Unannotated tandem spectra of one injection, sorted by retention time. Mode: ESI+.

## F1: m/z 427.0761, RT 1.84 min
strong (>30%): 261.028 279.039 321.049
medium (5-30%): 170.996 177.007 189.007 201.007 219.017 237.028 243.017 265.022 273.028 291.039 351.060 427.077
weak (<5%): 158.997 231.018 247.015 283.034 297.047 333.050 381.070 405.242

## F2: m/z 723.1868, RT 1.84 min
strong (>30%): 261.028 381.071 399.081 441.091
medium (5-30%): 240.022 279.039 291.039 321.048 351.059 441.149
weak (<5%): 57.043 140.177 219.018 333.051

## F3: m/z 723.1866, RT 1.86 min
strong (>30%): 261.028 321.048 381.071 399.081 441.091
medium (5-30%): 279.040 291.038 333.049 351.060 473.456

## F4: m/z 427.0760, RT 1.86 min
strong (>30%): 261.028 279.039 321.049
medium (5-30%): 158.997 170.997 182.997 189.007 201.007 219.017 237.027 243.017 261.056 265.023 273.028 291.038 336.314 351.059 427.077
weak (<5%): 86.995 98.977 144.997 177.007 231.017 279.010 333.049 336.351 344.210 381.069 386.777 399.079 404.401

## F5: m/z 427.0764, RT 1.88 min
strong (>30%): 261.028 279.038 321.049
medium (5-30%): 170.997 189.007 201.007 219.018 243.017 265.022 291.037 333.049 336.312 336.348 351.061 381.067 383.431 427.076
weak (<5%): 50.943 207.087 254.028 379.355

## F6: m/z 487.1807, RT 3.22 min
strong (>30%): 191.081 325.139 487.178
medium (5-30%): 307.129
weak (<5%): 57.917 69.034 81.034 99.045 101.020 233.090 250.081 259.079 289.120 336.410 387.862 457.169

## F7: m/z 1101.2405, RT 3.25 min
strong (>30%): 729.134 747.143
medium (5-30%): 163.039 393.050 411.058 429.069 555.081 573.092
weak (<5%): 118.839 127.978 393.096 499.465 549.093 886.502 1011.264

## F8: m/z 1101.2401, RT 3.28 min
strong (>30%): 747.143
medium (5-30%): 163.039 328.227 331.340 347.970 393.050 411.060 429.069 474.843 530.462 551.580 555.083 573.090 729.138

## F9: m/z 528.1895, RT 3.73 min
strong (>30%): 167.070 227.091
medium (5-30%): 163.039 164.043 193.032
weak (<5%): 127.951 137.060 147.044 173.946 179.070 199.048 209.081 229.233 302.028 357.134 363.096

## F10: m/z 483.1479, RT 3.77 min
strong (>30%): 321.094 483.143
medium (5-30%): 63.887 185.043 371.788 375.189 416.284
weak (<5%): 57.066

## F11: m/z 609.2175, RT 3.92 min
strong (>30%): 609.215
medium (5-30%): 189.053 335.133 336.194 336.230 337.136 412.134 429.152
weak (<5%): 62.925 213.209 283.765 425.824

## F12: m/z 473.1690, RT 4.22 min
strong (>30%): 427.164
medium (5-30%): 283.121 293.125 336.204 349.113
weak (<5%): 81.003 94.081 140.877 153.067 185.098 237.028 265.108 307.119 336.167 383.138 441.821

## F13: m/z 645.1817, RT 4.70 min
strong (>30%): 207.065 395.111
medium (5-30%): 175.039 225.054 262.201 269.044 351.108 391.114 423.109 437.124 465.117
weak (<5%): 58.026 77.084 303.345

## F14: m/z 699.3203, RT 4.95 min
strong (>30%): 421.183 699.320
medium (5-30%): 201.037 243.135 503.262 521.273
weak (<5%): 68.907 104.972 150.846 203.052 222.883 259.128 260.969 325.214 341.208 359.216 519.254 681.303

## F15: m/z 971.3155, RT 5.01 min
strong (>30%): 809.259 971.312
medium (5-30%): 202.904 216.862 336.323 391.101 472.706 473.357 570.989

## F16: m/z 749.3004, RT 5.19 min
strong (>30%): 749.300
medium (5-30%): 61.915 399.896 416.865 425.445 459.162 509.199 523.215

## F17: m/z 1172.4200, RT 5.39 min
strong (>30%): 207.065
medium (5-30%): 175.039 351.107 369.118
weak (<5%): 82.875 110.075 119.050 145.912 147.043 459.390 662.696 725.720 742.596 933.846

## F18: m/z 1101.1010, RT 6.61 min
strong (>30%): 229.159 247.169 309.185 327.195 345.206
medium (5-30%): 161.080 163.075 181.086 189.091 207.102 225.112 239.092 239.128 257.102 257.138 275.112 328.199 346.209 395.221 397.238 489.285
weak (<5%): 167.071 179.107 189.075 209.080 230.163 248.173 301.164 307.138 310.188 324.165 341.211 377.211 387.165 439.250 490.288

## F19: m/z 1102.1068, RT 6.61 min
strong (>30%): 225.112 229.159 247.169 275.112 327.195 328.199 345.206 346.209
medium (5-30%): 161.080 163.075 181.086 189.091 207.102 226.115 230.162 239.091 239.128 248.173 257.102 257.138 276.116 309.185 310.188 324.165 329.210 347.220 395.222 397.237 489.285 490.289
weak (<5%): 179.106 189.075 240.131 301.165 311.199 387.164

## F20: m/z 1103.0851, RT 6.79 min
strong (>30%): 329.211 345.206 346.209 347.221
medium (5-30%): 163.075 207.101 225.112 229.159 230.162 239.091 239.128 247.169 248.172 257.102 257.138 275.112 309.184 310.188 311.200 327.195 328.199 330.213 348.224 379.225 397.236
weak (<5%): 161.081 181.086 189.075 189.091 226.116 276.116 289.164 324.166 561.262 655.343 799.418

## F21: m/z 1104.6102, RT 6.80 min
strong (>30%): 329.211 330.215 345.205 347.221 348.225
medium (5-30%): 181.086 207.101 225.112 226.115 229.159 230.162 239.091 239.128 247.169 248.173 257.102 257.138 275.112 276.116 309.185 310.190 311.200 312.203 327.195 328.198 331.218 346.210 349.228 363.096 379.227 561.263 562.271 655.344 799.421 800.428 801.432

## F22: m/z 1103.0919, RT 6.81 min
strong (>30%): 329.211 345.206 347.221
medium (5-30%): 163.075 207.101 225.112 229.159 230.162 239.091 239.127 247.169 248.172 257.102 257.138 275.112 309.184 310.188 311.200 327.195 328.198 330.214 346.209 348.225 379.226 397.237
weak (<5%): 181.086 189.078 189.089 221.081 251.178 276.115 289.164 324.165 561.265 561.766 799.425

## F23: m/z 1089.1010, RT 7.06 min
strong (>30%): 333.206 477.284
medium (5-30%): 161.081 207.101 225.112 239.091 239.128 257.102 257.138 275.112 315.195 331.189 332.193 334.208 347.222 475.270 476.273 478.288 491.301 621.355
weak (<5%): 151.075 163.075 167.070 185.081 189.075 209.080 221.080 226.116 276.116 297.184 324.165 329.212 492.299 619.344 620.351 746.579

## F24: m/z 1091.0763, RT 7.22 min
strong (>30%): 333.206 334.209
medium (5-30%): 275.112 315.196 316.199 335.211 477.285 478.288 479.294 745.890
weak (<5%): 173.213 190.989 199.147 225.113 239.090 239.127 240.094 257.101 297.184 308.722 317.202 337.707 344.786 349.239 385.440 469.146 623.378

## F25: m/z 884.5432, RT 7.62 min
strong (>30%): 545.218 605.239 606.246 884.543
medium (5-30%): 533.218 534.224 547.234 548.236 562.255 607.254 608.257 852.521
weak (<5%): 129.061 473.197 474.204 500.218 506.230 517.223 530.230 546.221 573.216 574.222 580.264 592.265 593.274 594.273 856.547 866.534 873.891

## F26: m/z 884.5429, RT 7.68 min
strong (>30%): 884.543
medium (5-30%): 533.217 534.224 545.218 547.233 548.235 562.257 605.239 606.246 607.254 608.257 852.516
weak (<5%): 364.187 473.199 474.204 500.221 506.231 517.222 530.230 546.222 573.210 574.222 575.223 577.246 579.257 580.265 593.279 594.278 856.541 866.530

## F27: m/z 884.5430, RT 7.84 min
strong (>30%): 545.218 605.239 884.543
medium (5-30%): 533.217 534.224 547.233 548.237 562.257 606.246 607.254 608.258 852.516
weak (<5%): 473.196 474.203 500.221 505.222 506.230 517.223 530.229 546.223 573.214 574.220 577.246 579.258 580.270 590.252 592.264 593.278 594.280 856.541 857.561 866.528

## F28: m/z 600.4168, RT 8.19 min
strong (>30%): 81.070 93.070 95.086 105.070 107.086 109.102 119.086 121.101 123.081 125.096 131.086 133.101 143.086 145.101 147.117 155.107 157.101 159.117 167.107 169.101 171.117 173.133 175.111 183.117 185.132 195.117 197.132 199.148 203.143 209.133 211.148 221.154 223.148 233.154 237.166 255.174

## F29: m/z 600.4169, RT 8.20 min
strong (>30%): 81.070 93.070 95.086 105.070 107.086 109.101 119.086 121.101 123.081 125.097 131.085 133.101 143.086 145.101 147.116 149.096 157.101 159.117 167.107 171.117 173.132 175.112 183.117 185.132 195.117 197.133 199.148 203.143 209.133 211.148 221.154 223.148 233.154 255.174 352.240 600.417

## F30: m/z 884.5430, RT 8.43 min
strong (>30%): 884.543
medium (5-30%): 533.215 534.221 545.218 547.234 548.237 605.240 606.245 607.254 608.258 852.517
weak (<5%): 473.195 474.205 500.221 506.235 517.223 530.232 546.225 562.255 573.212 574.221 579.261 580.264 592.261 593.271 594.279 843.975 856.545 866.529

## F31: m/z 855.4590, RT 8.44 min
strong (>30%): 282.979 577.235 599.219 855.459
medium (5-30%): 201.006 264.969 300.990 313.273 317.178 335.257 595.246 617.231 618.264
weak (<5%): 89.944 95.086 116.985 182.996 240.968 242.984 246.959 255.859 305.996 335.191 341.021 359.031 373.203

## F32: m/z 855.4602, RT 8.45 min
strong (>30%): 577.235 599.220 855.459
medium (5-30%): 201.007 264.969 282.980 283.020 300.990 313.274 317.178 335.258 595.247 617.232 618.260
weak (<5%): 80.069 81.071 95.086 240.967 303.918 305.995 329.036 335.191 341.020 357.014 359.030 515.729 674.065

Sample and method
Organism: Pachypodium succulentum
MS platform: Orbitrap Fusion
Study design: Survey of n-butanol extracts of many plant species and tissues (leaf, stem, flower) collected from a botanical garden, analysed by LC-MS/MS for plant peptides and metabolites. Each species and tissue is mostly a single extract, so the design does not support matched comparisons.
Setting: botanical garden, adult live plants
Material: leaf
Title: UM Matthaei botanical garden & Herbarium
